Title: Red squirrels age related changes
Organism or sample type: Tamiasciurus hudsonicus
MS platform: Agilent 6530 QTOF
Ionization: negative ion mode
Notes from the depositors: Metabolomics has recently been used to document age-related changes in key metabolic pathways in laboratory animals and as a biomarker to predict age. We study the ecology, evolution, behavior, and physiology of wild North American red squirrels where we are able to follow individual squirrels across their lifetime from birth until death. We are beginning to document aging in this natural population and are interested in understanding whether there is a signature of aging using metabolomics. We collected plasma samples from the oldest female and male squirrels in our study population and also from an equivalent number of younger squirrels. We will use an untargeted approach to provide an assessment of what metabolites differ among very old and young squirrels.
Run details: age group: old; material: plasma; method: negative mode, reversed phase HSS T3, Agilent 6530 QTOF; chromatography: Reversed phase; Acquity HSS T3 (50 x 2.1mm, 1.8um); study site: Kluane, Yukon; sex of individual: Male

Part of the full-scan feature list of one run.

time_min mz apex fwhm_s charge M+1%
15.13 433.237 3.6e3 5 1 33
15.13 573.216 1.8e3 7 1 33
15.14 251.098 3.2e3 21 - -
15.14 423.151 3.0e3 15 1 30
15.14 555.229 1.8e3 6 1 30
15.16 361.201 1.9e3 6 - -
15.16 577.229 4.4e3 29 1 32
15.17 673.307 7.6e3 6 1 36
15.17 491.226 3.7e3 6 1 27
15.18 365.194 4.5e3 5 - -
15.18 545.215 4.0e3 8 - -
15.19 427.195 4.0e3 5 1 27
15.21 345.165 8.9e3 7 1 21
15.21 401.215 4.3e3 10 - -
15.21 354.009 4.1e3 5 - -
15.21 359.185 3.8e3 8 1 29
15.21 365.125 3.3e3 5 - -
15.21 391.983 2.7e3 4 1 20
15.21 416.196 2.5e3 3 - -
15.21 167.144 1.9e3 5 - -
15.21 355.016 1.7e3 5 - -
15.21 415.194 1.0e4 5 1 23
15.21 129.092 4.9e3 5 - -
15.21 265.121 4.4e3 5 1 16
15.21 359.102 2.9e3 7 - -
15.21 389.986 2.7e3 5 - -
15.21 356.007 2.7e3 5 - -
15.21 459.295 2.6e3 4 1 23
15.21 325.133 1.9e3 5 1 22
15.21 549.261 1.7e3 3 - -
15.22 525.250 8.0e3 5 - -
15.22 287.103 4.4e3 6 - -
15.23 567.200 1.8e3 11 - -
15.24 289.108 2.3e3 6 - -
15.26 221.118 5.7e3 6 - -
15.29 683.256 7.3e3 10 1 38
15.31 193.090 3.5e3 7 - -
15.33 545.207 2.3e3 10 - -
15.35 329.161 1.2e4 5 - -
15.37 363.055 4.4e3 15 1 25
15.37 330.165 1.9e3 6 - -
15.40 531.225 3.3e3 6 1 27
15.41 313.156 2.6e3 5 1 23
15.41 529.265 1.8e3 8 1 44
15.44 409.222 3.1e3 6 1 36
15.45 409.224 2.9e3 6 1 39
15.45 199.134 1.8e3 7 - -
15.46 673.309 6.1e3 7 1 39
15.46 399.193 3.2e3 7 1 26
15.46 226.144 1.8e3 5 - -
15.48 711.285 3.1e3 9 1 44
15.49 344.149 2.9e3 7 2 45
15.50 549.246 1.8e3 8 1 32
15.51 427.197 4.2e3 10 - -
15.51 329.157 1.9e3 4 - -
15.52 251.093 2.6e3 9 - -
15.54 213.113 6.1e3 5 1 14
15.54 401.184 1.6e3 5 - -
15.55 507.226 4.5e3 9 1 27
15.56 305.161 3.9e3 5 - -
15.57 217.865 1.7e3 28 - -
15.59 409.221 2.5e3 6 1 28
15.60 391.212 6.0e3 5 1 24
15.61 581.258 7.0e3 5 1 32
15.61 313.121 2.5e3 4 - -
15.61 173.118 7.1e3 6 1 12
15.61 329.162 4.3e3 7 1 17
15.61 571.238 3.4e3 4 1 34
15.61 381.185 2.5e3 7 1 26
15.61 253.107 1.7e3 6 - -
15.63 425.180 1.7e3 10 - -
15.64 229.144 1.9e3 5 - -
15.66 667.334 6.4e3 7 1 38
15.66 523.253 5.4e3 14 1 34
15.66 387.202 2.9e3 5 1 21
15.68 359.186 6.9e3 10 1 25
15.69 535.252 4.5e3 5 1 32
15.70 496.264 1.8e3 9 - -
15.70 591.208 1.6e3 6 - -
15.71 533.237 1.1e4 10 1 32
15.71 227.128 3.9e3 5 - -
15.71 601.223 1.9e3 11 1 32
15.71 611.183 1.8e3 6 1 46
15.71 389.184 3.3e3 6 1 26
15.75 357.156 9.8e3 6 1 39
15.76 409.222 4.7e3 5 1 23
15.76 441.177 4.2e3 6 1 23
15.76 399.193 3.2e3 5 - -
15.76 673.307 2.2e3 8 1 48
15.77 401.216 8.4e3 11 1 23
15.78 387.202 5.5e3 5 1 26
15.78 527.254 2.0e3 12 - -
15.79 313.120 5.3e3 5 1 18
15.79 377.197 4.1e3 11 1 24
15.79 415.193 3.4e3 6 1 26
15.79 569.216 1.8e3 11 - -
15.80 291.066 2.9e3 10 - -
15.81 671.292 3.6e3 7 1 42
15.81 651.337 2.5e3 6 - -
15.82 417.182 1.7e3 3 1 23
15.83 521.239 3.2e3 15 1 31
15.84 317.160 5.3e3 5 - -
15.84 497.275 4.9e3 5 1 37
15.84 405.211 1.7e3 12 - -
15.85 265.108 1.7e3 5 - -
15.86 525.262 4.8e3 36 - -
15.86 179.055 1.7e3 144 - -
15.88 457.245 1.7e3 4 - -
15.88 526.268 1.7e3 12 - -
15.89 345.161 2.7e3 7 - -
15.90 187.134 7.2e3 6 1 11
15.90 535.253 6.9e3 6 1 31
15.90 275.092 4.5e3 5 1 20
15.90 391.212 1.8e3 5 - -
15.91 277.108 2.1e3 5 - -
15.91 272.169 4.0e3 5 - -
15.91 531.231 2.1e3 4 - -
15.93 273.076 6.9e3 5 1 19
15.93 530.278 1.7e3 16 - -
15.94 383.139 1.9e3 11 - -
15.94 532.238 1.7e3 6 - -
15.96 493.244 4.5e3 6 1 31
15.96 686.275 2.1e3 13 - -
15.96 519.224 3.3e3 5 1 37
15.97 687.287 6.9e3 13 1 38
15.97 639.266 1.7e3 8 - -
15.99 563.248 5.2e3 5 1 33
16.00 689.303 9.9e3 8 1 43
16.00 553.221 2.2e3 6 1 34
16.01 685.271 6.0e3 12 - -
16.01 341.161 5.4e3 6 1 17
16.01 491.229 3.5e3 5 1 29
16.02 226.145 6.8e3 5 - -
16.02 361.202 2.1e3 5 - -
16.03 331.157 4.9e3 5 1 26
16.03 533.238 2.8e3 5 1 34
16.04 393.226 6.7e3 4 1 31
16.04 309.983 4.1e3 5 - -
16.04 167.107 3.4e3 5 1 12
16.04 245.074 2.6e3 6 1 19
16.04 321.094 2.0e3 5 - -
16.05 243.077 7.6e3 6 - -
16.05 371.243 5.5e3 4 1 27
16.05 311.982 2.7e3 6 - -
16.05 529.264 2.4e3 5 - -
16.05 139.111 2.0e3 6 - -
16.06 268.041 3.4e3 5 - -
16.06 221.095 3.3e3 6 - -
16.06 199.134 2.6e3 6 1 15
16.06 310.989 2.0e3 6 - -
16.06 315.077 2.0e3 6 - -
16.06 565.263 2.6e3 5 1 37
16.07 651.338 3.1e3 31 - -
16.07 175.022 2.0e3 64 - -
16.08 507.225 6.2e3 6 1 35
16.09 539.251 1.9e3 6 - -
16.10 413.215 4.1e3 5 1 23
16.10 647.306 1.9e3 7 1 35
16.11 513.468 1.7e3 5 - -
16.11 375.148 3.4e3 5 1 23
16.11 271.190 1.8e3 8 - -
16.12 190.928 1.8e3 125 - -
16.13 386.164 4.5e3 9 1 38
16.13 279.124 2.9e3 5 1 28
16.14 525.246 3.9e3 10 - -
16.15 401.217 6.8e3 5 1 22
16.18 555.233 3.2e3 6 - -
16.18 257.175 2.9e3 5 1 19
16.18 611.181 2.2e3 5 1 34
16.18 595.209 1.8e3 6 - -
16.19 601.222 2.5e3 5 - -
16.19 995.558 2.2e3 4 1 61
16.19 597.203 2.1e3 5 1 40
16.20 565.265 8.6e3 5 1 37
16.20 633.250 1.9e3 5 1 27
16.21 597.282 2.1e3 5 1 38
16.23 429.203 2.3e3 17 1 24
16.24 691.268 2.8e3 5 1 37
16.25 525.256 2.2e3 7 - -
16.26 507.227 9.8e3 7 1 32
16.27 219.847 2.0e3 25 1 25
16.27 491.227 1.7e3 4 - -
16.29 209.834 1.7e3 103 - -
16.30 351.217 3.8e3 5 - -
16.32 288.619 3.1e3 188 - -
16.36 527.271 4.4e3 4 1 38
16.36 559.288 2.6e3 5 1 33
16.36 549.255 1.8e3 4 1 37
16.36 215.869 2.3e3 24 - -
16.36 331.190 1.7e3 6 1 32
16.38 775.679 3.2e3 5 1 20
16.38 344.149 3.0e3 10 2 54
16.38 711.285 2.4e3 11 - -
16.39 671.291 3.8e3 10 1 40
16.41 491.230 4.3e3 3 - -
16.41 413.216 3.7e3 8 - -
16.41 335.143 2.4e3 8 2 43
16.41 577.231 2.4e3 8 1 29
16.42 653.352 2.7e3 13 - -
16.44 265.851 2.0e3 37 - -
